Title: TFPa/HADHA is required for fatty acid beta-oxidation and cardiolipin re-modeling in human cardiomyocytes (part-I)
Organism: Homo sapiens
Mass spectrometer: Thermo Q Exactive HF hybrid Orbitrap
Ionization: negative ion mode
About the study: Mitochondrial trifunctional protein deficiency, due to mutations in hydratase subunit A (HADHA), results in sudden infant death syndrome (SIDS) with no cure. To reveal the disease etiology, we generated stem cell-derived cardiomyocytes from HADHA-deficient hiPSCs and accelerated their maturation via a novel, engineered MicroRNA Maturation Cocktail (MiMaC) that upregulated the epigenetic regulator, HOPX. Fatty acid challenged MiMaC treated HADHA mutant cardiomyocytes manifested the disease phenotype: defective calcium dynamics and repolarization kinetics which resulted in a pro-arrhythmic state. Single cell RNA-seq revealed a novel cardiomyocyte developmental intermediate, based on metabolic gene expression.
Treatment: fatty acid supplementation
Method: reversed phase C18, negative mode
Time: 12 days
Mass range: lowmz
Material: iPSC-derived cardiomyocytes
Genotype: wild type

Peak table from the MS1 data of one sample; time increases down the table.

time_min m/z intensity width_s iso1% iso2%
8.16 263.9500 1.5e5 6 - -
8.16 215.8992 1.4e5 10 - -
8.16 208.3511 1.4e5 14 - -
8.16 711.9775 1.2e5 4 - -
8.16 136.0505 1.2e5 9 - -
8.17 711.4753 4.1e5 4 - -
8.17 736.9854 1.2e5 4 - -
8.19 403.3067 1.5e5 8 - -
8.19 563.3994 1.3e5 8 - -
8.19 255.0726 1.8e5 9 - -
8.20 212.0591 4.5e5 61 - -
8.21 212.1314 7.7e5 7 11 -
8.21 341.1278 1.4e5 7 - -
8.22 316.1041 5.0e5 12 9 -
8.22 805.6244 3.1e5 10 - -
8.22 577.4147 2.0e5 8 - -
8.22 778.5961 1.8e5 7 24 -
8.22 294.1795 1.6e5 9 - -
8.22 891.6798 1.5e5 6 67 -
8.22 819.6408 4.1e5 8 69 31
8.22 473.2828 2.3e5 9 - -
8.22 369.1591 2.0e5 12 - -
8.22 303.2330 1.3e5 7 - -
8.23 383.1746 1.8e5 10 - -
8.24 507.3751 3.8e5 8 36 -
8.24 298.1300 3.0e5 14 - -
8.24 777.5933 2.4e5 7 - -
8.24 605.4469 2.3e5 12 - -
8.24 311.1689 2.2e5 23 - -
8.24 279.2329 1.9e5 10 - -
8.24 763.5779 1.9e5 7 - -
8.24 339.2001 1.8e5 10 - -
8.24 606.4489 1.5e5 7 - -
8.24 619.4622 3.9e5 8 50 24
8.24 420.3230 2.7e5 12 - -
8.25 212.0161 7.4e5 7 - -
8.27 139.0059 5.0e5 2 - -
8.27 256.0830 1.6e5 8 - -
8.28 302.0887 3.9e5 15 - -
8.28 806.6269 2.2e5 10 - -
